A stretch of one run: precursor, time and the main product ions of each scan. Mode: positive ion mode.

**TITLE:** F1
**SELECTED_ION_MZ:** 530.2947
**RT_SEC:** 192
#Product m/z	norm. int.
70.0296	132
84.0485	37
86.0652	44
110.0419	62
120.0530	142
127.0595	327
128.0618	39
129.0765	62
136.0499	97
155.0577	579
156.0607	65
181.0280	47
183.1298	71
217.1154	68
226.1367	41
229.1378	999
230.1412	132
245.1119	45
274.1422	66
284.1268	97
302.1372	78
376.2170	46
END

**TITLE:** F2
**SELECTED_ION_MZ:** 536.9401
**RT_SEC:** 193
#Product m/z	norm. int.
70.0299	254
84.0480	138
120.0528	135
129.0753	244
136.0498	142
166.0634	113
169.1112	263
181.0758	68
183.1283	172
197.1087	139
211.1258	304
215.1204	337
217.1162	116
226.1378	217
229.1378	273
240.1181	112
245.1130	105
263.1242	999
264.1280	187
326.1607	113
371.1666	60
389.1777	148
END

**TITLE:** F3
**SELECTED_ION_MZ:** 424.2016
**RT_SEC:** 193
#Product m/z	norm. int.
133.0389	92
147.0196	91
149.0355	149
158.0218	80
159.0203	224
175.0182	217
176.0489	148
177.0331	130
197.0769	79
213.0737	88
215.0885	564
232.1164	999
233.1013	430
234.1043	89
250.1285	915
251.1318	154
274.0573	281
348.1349	92
371.1524	122
390.1472	176
407.1744	326
424.2020	212
END

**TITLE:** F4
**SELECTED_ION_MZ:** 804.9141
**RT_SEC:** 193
#Product m/z	norm. int.
70.0300	95
120.0537	54
129.0755	147
136.0504	62
166.0640	132
169.1118	60
189.0664	60
197.1083	52
209.0735	50
226.1380	88
240.1173	91
244.1130	59
263.1252	999
264.1278	208
326.1618	54
371.1632	62
389.1778	129
392.1758	55
588.3023	66
633.3130	89
714.3884	50
804.9134	499
END

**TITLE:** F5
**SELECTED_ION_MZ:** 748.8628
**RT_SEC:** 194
#Product m/z	norm. int.
70.0298	98
86.0636	83
120.0529	152
127.0591	68
166.0647	98
171.0533	87
189.0680	70
196.0397	230
209.0751	71
211.1250	68
217.1141	125
226.1388	148
244.1127	84
259.0598	75
263.1244	999
264.1277	175
277.0704	190
326.1613	93
392.1745	66
633.3455	83
714.3866	104
746.4475	173
END

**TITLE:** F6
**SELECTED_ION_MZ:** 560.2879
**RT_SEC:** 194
#Product m/z	norm. int.
70.0299	218
84.0481	97
120.0531	215
129.0754	142
136.0502	143
153.1139	48
154.0997	106
166.0641	109
169.1111	217
197.1094	95
199.1242	61
209.0743	78
217.1159	99
226.1374	160
244.1145	50
245.1124	75
263.1246	999
264.1274	154
326.1596	101
328.1777	66
459.2224	58
546.2792	52
END

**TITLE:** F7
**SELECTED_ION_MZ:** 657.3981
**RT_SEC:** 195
#Product m/z	norm. int.
70.0300	37
126.0279	23
169.1113	37
171.1275	85
195.0931	36
197.1089	51
199.1247	140
263.1247	495
264.1278	84
296.1849	26
298.1992	24
360.1828	999
361.1861	242
362.1886	35
459.2560	47
END

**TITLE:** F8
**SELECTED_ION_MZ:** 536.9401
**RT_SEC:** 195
#Product m/z	norm. int.
70.0300	197
84.0477	140
120.0533	135
129.0755	223
136.0503	153
166.0638	108
169.1112	259
181.0765	75
183.1291	77
195.0929	51
197.1092	123
211.1255	124
215.1208	188
217.1160	120
226.1385	191
229.1385	135
240.1182	106
245.1120	91
263.1244	999
264.1281	155
326.1615	104
389.1777	119
END

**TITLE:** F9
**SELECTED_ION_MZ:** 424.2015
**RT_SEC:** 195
#Product m/z	norm. int.
130.9750	214
133.0396	87
148.9887	172
149.0342	204
159.0213	187
175.0164	191
176.0480	215
177.0325	111
190.0668	81
197.0772	96
215.0887	520
216.0912	128
232.1164	999
233.1005	437
234.1068	84
250.1279	820
251.1312	161
274.0572	195
330.1245	101
390.1449	179
407.1751	232
408.1629	91
END

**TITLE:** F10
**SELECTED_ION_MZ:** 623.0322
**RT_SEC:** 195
#Product m/z	norm. int.
263.1250	41
289.9308	66
290.9155	46
291.9251	43
331.9431	110
351.9510	90
353.9454	44
393.9634	207
395.9608	43
413.9701	120
415.9657	121
455.9826	181
457.9786	53
475.9901	197
477.9851	383
540.0038	999
541.0058	97
558.0143	321
559.0187	39
623.0322	949
END

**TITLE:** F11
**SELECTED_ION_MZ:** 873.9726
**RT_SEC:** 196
#Product m/z	norm. int.
70.0297	156
86.0622	112
120.0538	110
136.0500	132
155.0576	171
183.1280	113
189.0668	132
199.0882	122
244.1125	118
263.1248	403
266.0997	136
341.1719	122
351.1942	532
352.1949	133
379.1921	490
450.2648	225
478.2604	490
479.2632	140
591.3549	90
644.3829	92
871.4300	92
873.9734	999
END

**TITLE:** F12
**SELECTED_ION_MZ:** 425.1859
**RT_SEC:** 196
#Product m/z	norm. int.
133.0389	104
149.0357	176
158.0217	62
159.0208	180
162.0321	59
175.0176	78
176.0479	189
177.0334	96
190.0661	90
197.0763	67
215.0888	391
216.0923	71
232.1166	999
233.1020	318
234.1049	52
250.1284	672
251.1315	112
274.0565	103
390.1479	97
407.1742	135
408.1609	129
425.1858	181
END

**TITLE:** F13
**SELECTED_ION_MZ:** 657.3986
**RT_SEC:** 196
#Product m/z	norm. int.
70.0297	40
120.0532	21
126.0278	28
129.0759	21
169.1112	37
171.1276	80
195.0927	38
197.1090	64
199.1246	146
263.1248	513
264.1283	92
296.1839	21
298.2013	26
360.1828	999
361.1857	242
362.1888	35
459.2548	36
END

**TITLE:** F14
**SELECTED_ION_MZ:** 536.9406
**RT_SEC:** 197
#Product m/z	norm. int.
70.0300	270
84.0482	131
120.0524	235
129.0753	232
136.0502	161
166.0640	121
169.1118	266
181.0764	60
183.1277	77
197.1092	210
209.0725	62
211.1274	83
217.1166	166
226.1389	166
240.1187	130
245.1128	98
261.1089	59
263.1247	999
264.1265	167
310.2012	72
326.1601	110
389.1778	183
END

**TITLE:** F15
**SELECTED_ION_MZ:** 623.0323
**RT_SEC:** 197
#Product m/z	norm. int.
120.0532	40
269.9224	45
289.9316	63
331.9435	105
333.9391	41
351.9507	75
353.9471	44
373.9577	42
393.9635	200
413.9712	119
415.9656	113
455.9828	170
457.9779	64
475.9901	189
477.9854	365
540.0042	918
541.0072	98
558.0153	311
623.0317	999
END

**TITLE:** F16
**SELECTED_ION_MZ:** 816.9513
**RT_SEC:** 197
#Product m/z	norm. int.
70.0301	376
86.0645	255
120.0520	296
136.0499	255
155.0574	203
171.0537	201
189.0672	303
217.1006	178
226.1031	175
227.0868	185
229.1384	196
230.0970	999
244.1136	223
263.1234	630
266.0999	211
351.1933	432
360.1812	176
379.1935	441
425.1862	465
478.2637	355
814.4306	173
816.9498	444
END

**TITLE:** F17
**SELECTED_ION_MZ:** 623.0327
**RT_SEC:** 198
#Product m/z	norm. int.
269.9224	40
289.9299	65
329.9486	41
331.9435	125
351.9502	84
353.9463	43
373.9549	44
393.9636	215
395.9604	42
413.9712	137
415.9657	112
455.9828	191
457.9772	57
475.9906	225
477.9850	386
540.0045	955
541.0053	81
558.0146	307
623.0321	999
END

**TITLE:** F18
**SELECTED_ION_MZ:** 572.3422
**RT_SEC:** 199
#Product m/z	norm. int.
70.0300	300
120.0531	258
126.0275	94
129.0750	118
136.0493	159
169.1120	418
183.1286	346
197.1087	346
206.0989	135
211.1260	358
217.1145	195
226.1376	91
229.1371	133
245.1127	155
263.1247	999
264.1288	180
279.1579	116
376.2143	285
377.2165	88
473.2718	735
474.2743	237
572.3449	126
END

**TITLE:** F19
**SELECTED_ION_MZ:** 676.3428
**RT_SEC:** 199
#Product m/z	norm. int.
70.0299	102
104.0225	75
120.0529	106
166.0640	116
169.1118	45
181.0766	57
197.1103	36
201.0860	56
209.0727	58
217.1157	98
226.1380	146
229.0835	55
245.1130	72
263.1245	999
264.1274	167
326.1612	56
376.1608	155
377.1653	36
389.2102	61
588.3018	34
633.3398	36
676.3419	100
END

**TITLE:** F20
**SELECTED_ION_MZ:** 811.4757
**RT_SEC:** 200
#Product m/z	norm. int.
155.0579	58
169.1106	52
197.1086	48
226.1382	44
254.1349	140
263.1248	212
264.1277	32
308.1860	39
325.2129	141
351.1931	31
353.2097	224
354.2125	52
360.1830	999
361.1863	254
407.2582	31
424.2854	138
425.2881	36
452.2815	197
453.2843	49
459.2548	44
549.3366	36
811.4755	73
END

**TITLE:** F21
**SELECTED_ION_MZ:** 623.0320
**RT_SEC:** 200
#Product m/z	norm. int.
289.9315	66
331.9430	94
351.9499	73
393.9636	204
413.9706	126
415.9667	123
455.9830	190
457.9789	62
475.9895	194
477.9849	355
540.0041	953
541.0063	101
558.0150	308
623.0315	999
END

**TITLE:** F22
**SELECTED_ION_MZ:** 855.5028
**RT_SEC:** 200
#Product m/z	norm. int.
169.1108	31
197.1085	57
199.0882	39
263.1245	172
264.1276	27
296.1846	58
298.1640	169
360.1826	999
361.1858	214
362.1877	31
369.2416	48
379.2259	25
395.2578	39
397.2375	328
398.2415	65
459.2548	59
468.3129	64
478.2974	58
496.3094	342
497.3130	101
593.3649	29
855.5027	160
END

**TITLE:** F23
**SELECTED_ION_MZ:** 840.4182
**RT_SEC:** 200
#Product m/z	norm. int.
115.0585	146
209.0733	135
226.1015	366
244.1135	292
263.1245	680
264.1279	102
323.1615	178
341.1715	999
342.1760	220
406.2010	147
434.1973	375
436.2497	138
488.2440	87
531.2542	137
542.2629	126
644.3407	164
645.3459	88
689.3333	196
690.3391	93
817.9204	194
818.4225	149
840.4178	222
END

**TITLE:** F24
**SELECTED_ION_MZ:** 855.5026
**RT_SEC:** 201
#Product m/z	norm. int.
169.1109	49
197.1087	76
199.0890	52
263.1249	230
264.1278	28
280.1528	34
296.1845	90
298.1641	210
299.1669	34
360.1829	999
361.1864	221
362.1878	29
369.2420	67
395.2582	46
397.2374	353
398.2419	83
459.2563	53
468.3137	68
478.2967	58
496.3097	346
497.3123	96
855.5005	150
END

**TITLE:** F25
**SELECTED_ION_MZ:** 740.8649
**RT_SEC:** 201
#Product m/z	norm. int.
70.0302	61
120.0526	39
166.0632	100
185.0707	58
209.0733	48
217.1158	199
226.1379	148
233.0793	100
245.1124	99
261.0758	54
263.1245	999
264.1274	164
326.1607	42
351.1931	36
389.2121	34
392.1741	39
588.3021	35
610.8201	72
611.3216	67
633.3405	38
714.3842	126
715.3860	40
END

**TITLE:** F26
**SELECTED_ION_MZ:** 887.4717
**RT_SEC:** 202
#Product m/z	norm. int.
120.0532	47
136.0501	43
155.0587	71
183.1280	76
211.1260	69
233.1127	78
245.1123	54
252.1196	75
261.1081	71
263.1240	59
337.2136	288
338.2164	57
365.2101	515
366.2121	97
480.2778	519
481.2801	141
562.2648	44
627.3508	89
744.4133	66
772.4067	130
773.4055	50
887.4717	999
END

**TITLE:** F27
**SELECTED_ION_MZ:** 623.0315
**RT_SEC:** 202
#Product m/z	norm. int.
269.9225	47
289.9312	50
329.9492	42
331.9436	129
351.9505	88
353.9458	56
373.9559	45
393.9630	239
395.9590	49
413.9705	157
415.9655	143
455.9820	171
457.9808	73
475.9896	221
477.9859	368
478.9860	46
540.0040	999
541.0068	102
558.0148	336
623.0320	999
END

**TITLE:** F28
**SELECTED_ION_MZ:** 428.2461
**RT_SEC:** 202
#Product m/z	norm. int.
70.0297	501
120.0522	206
136.0485	110
169.1121	212
171.0896	155
171.1284	107
197.1099	459
199.0889	383
263.1237	839
264.1269	255
280.1523	226
296.1838	567
297.1864	90
298.1640	999
299.1657	189
360.1823	343
361.1835	116
369.2401	175
379.2293	94
395.2565	143
397.2364	877
398.2424	166
END

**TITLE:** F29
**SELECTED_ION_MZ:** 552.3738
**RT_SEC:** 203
#Product m/z	norm. int.
70.0299	96
86.0639	56
126.0283	22
183.1283	367
184.1317	51
211.1258	494
212.1289	67
229.1378	999
230.1408	157
306.2061	42
324.2173	110
325.2202	24
342.2288	53
421.2745	20
439.2860	36
552.3730	111
END

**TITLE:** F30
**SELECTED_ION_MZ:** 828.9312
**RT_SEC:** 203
#Product m/z	norm. int.
120.0527	38
209.0737	38
226.1019	161
244.1138	232
245.1146	47
323.1606	69
341.1721	999
342.1747	175
395.2218	61
406.2019	72
434.1975	189
435.2016	50
436.2495	72
488.2474	61
526.2673	103
531.2518	78
616.3451	61
644.3409	124
645.3436	94
673.3394	220
674.3409	107
675.3426	39
END

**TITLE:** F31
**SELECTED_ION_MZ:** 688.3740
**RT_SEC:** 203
#Product m/z	norm. int.
70.0303	120
86.0638	89
116.0429	246
155.0577	84
169.1111	999
170.1147	104
197.1096	232
263.1244	122
310.2020	75
338.1250	622
339.1282	110
409.2019	540
410.2060	135
437.1978	742
438.2012	200
550.2867	180
551.2876	89
568.3341	144
568.8331	100
573.3130	136
607.3070	91
683.3986	74
END

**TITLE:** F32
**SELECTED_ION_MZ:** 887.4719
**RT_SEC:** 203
#Product m/z	norm. int.
120.0523	138
155.0585	92
183.1287	128
211.1259	95
217.1148	80
229.1376	219
233.1122	83
245.1123	130
252.1195	94
261.1084	149
263.1242	191
337.2136	290
365.2103	455
366.2110	105
383.2220	521
384.2235	105
480.2778	545
481.2813	120
627.3497	267
628.3544	86
772.4062	135
887.4709	999
END

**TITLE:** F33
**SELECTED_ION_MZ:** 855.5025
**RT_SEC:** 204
#Product m/z	norm. int.
70.0303	97
86.0638	94
120.0529	165
169.1117	92
171.0544	125
197.1086	90
199.0891	108
226.1010	111
229.1393	129
263.1242	374
296.1824	97
298.1666	170
341.1721	156
360.1823	999
361.1857	238
397.2368	337
496.3110	265
552.3733	109
851.4174	96
851.9138	257
852.4191	164
855.4991	120
END

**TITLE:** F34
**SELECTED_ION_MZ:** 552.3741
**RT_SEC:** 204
#Product m/z	norm. int.
70.0299	113
86.0639	66
126.0280	25
183.1284	401
184.1318	55
211.1258	500
212.1291	74
229.1378	999
230.1410	146
306.2058	38
324.2173	98
325.2204	23
342.2292	49
439.2857	30
552.3742	95
END

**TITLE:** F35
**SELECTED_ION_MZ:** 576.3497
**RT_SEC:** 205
#Product m/z	norm. int.
70.0302	102
86.0638	183
171.1268	112
183.1286	175
199.1244	110
211.1261	108
231.1531	266
342.1937	97
390.7222	246
391.2234	128
404.7201	573
405.2211	275
405.7219	90
425.2035	63
447.2678	162
447.7687	105
461.2668	345
461.7647	75
462.2704	58
474.7396	78
517.8091	70
574.3563	999
END

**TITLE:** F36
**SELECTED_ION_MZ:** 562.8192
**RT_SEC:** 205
#Product m/z	norm. int.
70.0295	132
72.0467	73
120.0533	199
171.1276	419
195.0937	79
199.0905	97
199.1248	477
200.1275	68
217.1155	132
227.0842	146
245.0980	999
246.1013	137
263.1236	88
298.1996	71
342.1720	221
344.1728	95
358.2039	93
427.2606	103
455.2606	245
472.2872	138
486.2636	77
555.3308	98
END

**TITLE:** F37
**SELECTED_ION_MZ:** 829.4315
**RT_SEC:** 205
#Product m/z	norm. int.
115.0581	50
120.0531	49
209.0749	39
226.1010	156
244.1135	232
245.1152	41
323.1598	60
341.1725	999
342.1754	181
395.2235	54
406.2017	68
434.1978	198
435.2010	53
436.2491	61
488.2456	55
526.2688	108
531.2544	73
616.3440	63
644.3411	120
645.3447	99
673.3401	244
674.3408	101
END

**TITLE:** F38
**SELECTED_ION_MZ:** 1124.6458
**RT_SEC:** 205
#Product m/z	norm. int.
120.0520	103
341.1724	85
342.1713	214
455.2610	186
478.2608	90
583.3228	619
584.3258	231
653.4050	106
682.3961	129
752.4731	214
781.4651	259
782.4743	135
827.4319	999
828.4383	490
829.4419	187
880.5335	393
881.5350	311
882.5374	115
926.5053	584
927.5070	267
928.5081	89
1124.6425	793
END

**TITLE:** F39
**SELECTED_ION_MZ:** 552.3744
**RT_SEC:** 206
#Product m/z	norm. int.
70.0298	150
86.0640	75
120.0527	22
126.0286	26
183.1285	438
184.1313	57
211.1259	510
212.1294	79
229.1379	999
230.1408	159
306.2060	45
324.2169	101
325.2201	22
342.2299	40
421.2732	24
439.2855	24
552.3735	83
END

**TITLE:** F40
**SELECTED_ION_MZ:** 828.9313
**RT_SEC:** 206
#Product m/z	norm. int.
115.0582	62
181.0768	39
209.0743	47
226.1017	144
244.1134	255
245.1150	59
323.1599	70
341.1720	999
342.1744	180
395.2230	65
406.2031	63
434.1974	191
435.2001	44
436.2498	65
488.2468	55
526.2676	123
531.2529	85
616.3465	65
644.3418	113
645.3450	106
673.3388	247
674.3414	104
END

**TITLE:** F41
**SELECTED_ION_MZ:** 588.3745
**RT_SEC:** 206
#Product m/z	norm. int.
70.0300	138
86.0640	202
120.0532	266
183.1281	523
184.1311	76
199.1609	160
211.1255	608
217.1151	696
218.1190	123
227.1578	92
231.1531	215
245.1125	999
246.1154	177
263.1237	107
324.2171	180
358.2031	565
359.2071	104
441.2994	152
443.2971	136
471.2925	200
472.2951	78
588.3735	249
END

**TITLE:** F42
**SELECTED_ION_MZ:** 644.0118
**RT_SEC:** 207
#Product m/z	norm. int.
70.0299	166
120.0527	141
127.0600	296
155.0576	608
183.1281	999
184.1304	99
211.1255	757
212.1293	126
217.1173	105
245.1065	158
245.1693	161
263.1243	484
284.1263	268
302.1375	155
342.2281	845
343.2315	177
360.1828	493
361.1866	96
371.2021	107
399.1950	153
484.2866	125
512.2829	103
END

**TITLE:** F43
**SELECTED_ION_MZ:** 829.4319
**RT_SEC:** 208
#Product m/z	norm. int.
115.0582	49
120.0530	53
147.0519	45
209.0737	41
226.1014	183
244.1134	270
245.1163	48
323.1609	58
341.1722	999
342.1753	192
395.2228	61
406.2022	58
434.1972	223
436.2511	66
488.2466	57
526.2681	119
531.2537	82
616.3458	53
644.3406	94
645.3446	98
673.3387	219
674.3422	88
END

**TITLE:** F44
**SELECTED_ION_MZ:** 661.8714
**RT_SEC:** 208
#Product m/z	norm. int.
70.0297	59
86.0635	54
120.0535	42
148.0353	38
183.1295	43
197.1092	47
209.0730	37
245.0976	999
246.1013	108
263.1250	84
296.1843	60
298.1643	97
342.1706	66
355.1540	51
360.1824	125
397.2366	144
455.2597	81
478.2969	35
496.3094	163
497.3121	50
583.3232	199
584.3257	83
END

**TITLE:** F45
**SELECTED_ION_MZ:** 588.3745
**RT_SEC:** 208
#Product m/z	norm. int.
70.0299	138
86.0643	132
120.0524	149
129.0751	67
183.1278	527
184.1313	49
211.1255	706
212.1282	85
217.1156	316
218.1192	57
231.1535	104
245.1124	427
246.1167	88
263.1240	999
264.1266	162
324.2162	155
358.2034	190
441.3006	48
443.2948	55
471.2899	76
586.3574	96
588.3728	99
END

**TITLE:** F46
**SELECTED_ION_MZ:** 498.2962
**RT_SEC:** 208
#Product m/z	norm. int.
70.0291	147
86.0651	243
101.0406	130
116.0422	913
120.0521	383
129.0750	118
171.1274	767
197.1104	258
199.1245	999
217.1150	247
226.1005	253
227.0841	365
245.1118	359
296.1831	131
298.1974	121
342.1717	812
343.1757	273
358.2072	290
427.2665	332
455.2596	487
456.2646	222
472.2883	187
END

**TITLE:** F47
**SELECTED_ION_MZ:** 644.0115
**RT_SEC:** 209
#Product m/z	norm. int.
70.0293	269
86.0637	240
120.0542	448
127.0597	289
129.0765	182
136.0502	242
155.0581	450
169.1116	195
183.1295	623
197.1091	233
211.1269	474
217.1133	134
227.0830	135
229.1382	123
263.1253	962
264.1301	151
342.2284	387
360.1823	999
361.1871	142
440.2469	133
541.3005	158
644.0123	319
END

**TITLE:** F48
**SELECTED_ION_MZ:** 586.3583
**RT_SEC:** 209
#Product m/z	norm. int.
70.0295	105
86.0637	76
110.0418	43
120.0537	40
129.0756	63
136.0496	30
155.0587	32
169.1110	33
183.1282	365
184.1320	47
211.1254	497
212.1290	78
217.1175	48
226.1380	32
245.1117	39
263.1243	999
264.1274	203
306.2068	44
324.2174	92
325.2196	28
376.2151	58
586.3592	99
END

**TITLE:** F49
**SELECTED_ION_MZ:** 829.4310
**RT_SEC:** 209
#Product m/z	norm. int.
120.0527	47
183.1289	56
198.1038	43
209.0738	58
226.1016	191
244.1127	216
263.1253	57
323.1614	49
341.1718	999
342.1756	173
395.2211	59
406.2016	94
434.1973	179
436.2516	62
488.2455	49
526.2647	106
531.2531	59
616.3433	47
644.3400	99
645.3450	94
673.3379	216
674.3407	76
END

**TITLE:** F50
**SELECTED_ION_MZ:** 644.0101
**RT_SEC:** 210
#Product m/z	norm. int.
70.0303	212
86.0638	341
110.0422	171
120.0528	460
129.0773	157
136.0494	360
155.0578	172
166.0611	117
169.1099	137
171.0528	158
183.1287	310
195.0940	132
197.1092	198
211.1239	238
229.1374	206
263.1228	999
264.1275	145
342.2300	159
360.1818	720
361.1896	113
541.2946	125
644.0134	386
END

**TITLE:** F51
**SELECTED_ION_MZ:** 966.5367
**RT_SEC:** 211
#Product m/z	norm. int.
169.1112	24
263.1246	150
264.1282	24
310.1279	22
360.1828	999
361.1859	222
362.1884	30
381.2056	52
409.2016	159
410.2052	36
459.2552	33
480.2774	46
508.2734	204
509.2767	57
607.3447	85
608.3474	33
END

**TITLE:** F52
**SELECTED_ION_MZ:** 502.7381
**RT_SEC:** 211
#Product m/z	norm. int.
70.0293	114
120.0530	691
287.1257	105
323.1562	112
349.6526	110
358.6598	189
371.6674	122
380.6733	172
396.6948	217
407.1879	528
407.6890	293
408.1909	121
420.1957	214
420.6974	115
429.2015	914
429.7025	513
430.2028	145
480.7251	216
481.2283	133
493.7336	90
494.2313	95
502.7383	999
END

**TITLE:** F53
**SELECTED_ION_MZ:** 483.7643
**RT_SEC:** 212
#Product m/z	norm. int.
70.0299	291
140.0447	218
169.1114	619
185.0725	118
197.1086	524
198.1132	98
263.1243	999
264.1277	218
292.1182	176
294.1706	87
296.1843	712
297.1877	114
310.1293	241
360.1822	799
361.1848	168
367.2637	110
381.2044	237
393.2420	143
395.2584	545
396.2605	161
409.2015	360
410.2034	81
END

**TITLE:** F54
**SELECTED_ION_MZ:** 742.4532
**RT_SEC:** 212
#Product m/z	norm. int.
127.0600	204
155.0580	487
183.1285	774
211.1258	999
212.1287	125
217.1157	137
231.1538	329
245.1128	149
284.1270	248
302.1377	233
324.2176	420
370.2038	112
371.2009	159
399.1958	285
441.3019	839
442.3049	235
484.2882	252
512.2833	271
597.3746	155
625.3705	295
626.3739	139
742.4517	355
END

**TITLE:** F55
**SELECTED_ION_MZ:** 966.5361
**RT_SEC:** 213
#Product m/z	norm. int.
169.1121	24
197.1088	21
263.1243	135
264.1280	23
310.1290	22
360.1829	999
361.1858	203
362.1884	27
381.2058	45
409.2013	136
410.2049	31
459.2546	39
480.2780	48
508.2736	195
509.2764	52
607.3444	74
608.3475	33
END

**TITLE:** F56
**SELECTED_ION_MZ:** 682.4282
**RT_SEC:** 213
#Product m/z	norm. int.
86.0640	431
183.1279	513
185.1442	798
211.1259	726
213.1422	407
229.1376	326
231.1532	999
232.1565	190
245.1132	187
324.2178	329
342.1740	192
404.7197	240
441.3013	674
461.2663	220
462.2692	238
510.8000	701
511.3018	436
511.8015	197
567.3428	436
567.8437	327
568.3463	238
623.8911	200
END

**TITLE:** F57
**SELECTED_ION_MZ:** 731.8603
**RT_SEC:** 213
#Product m/z	norm. int.
70.0299	67
120.0528	71
129.0763	40
166.0634	79
169.1126	33
181.0768	39
209.0739	53
217.1154	152
218.1170	34
226.1379	202
245.1118	46
263.1246	999
264.1274	170
326.1592	43
340.1234	85
389.2115	37
470.2745	37
585.3354	49
622.0320	39
644.0100	88
714.3829	157
715.3914	64
END

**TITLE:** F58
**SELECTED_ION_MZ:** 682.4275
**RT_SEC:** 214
#Product m/z	norm. int.
70.0302	264
86.0638	674
129.0754	204
183.1287	409
185.1441	820
197.1078	190
211.1256	500
213.1417	418
229.1380	433
231.1531	999
263.1232	299
324.2164	243
404.7187	287
441.3018	372
461.2646	184
461.7660	190
462.2720	221
510.7996	737
511.3000	456
553.3453	197
567.3406	335
567.8443	263
END

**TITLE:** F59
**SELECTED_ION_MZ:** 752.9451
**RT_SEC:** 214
#Product m/z	norm. int.
183.1280	22
195.0929	25
197.1084	25
211.1273	30
263.1243	280
264.1282	48
360.1827	999
361.1856	223
362.1879	39
429.2641	21
459.2543	28
638.3535	30
751.4383	51
END

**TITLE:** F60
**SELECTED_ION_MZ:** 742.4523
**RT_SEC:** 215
#Product m/z	norm. int.
120.0523	418
127.0606	318
155.0581	697
169.1110	638
183.1288	737
189.0667	999
211.1248	998
229.1382	576
231.1530	351
263.1254	465
302.1377	271
324.2196	484
338.1220	301
399.1957	300
409.2000	442
441.3004	878
484.2888	370
625.3709	319
739.3682	522
739.8733	399
740.3773	346
742.4510	635
END

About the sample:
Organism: Staphylococcus sp.
Instrument: impact HD
Preparation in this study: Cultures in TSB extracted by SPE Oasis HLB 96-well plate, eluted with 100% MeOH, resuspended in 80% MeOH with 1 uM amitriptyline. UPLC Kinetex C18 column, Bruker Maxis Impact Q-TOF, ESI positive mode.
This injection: medium: TSB; extract: SPE HLB, 100% MeOH elution; material: culture extract of skin isolate; setting: human skin isolate
Dataset: Human Skin Microbiome Isolates
Tags: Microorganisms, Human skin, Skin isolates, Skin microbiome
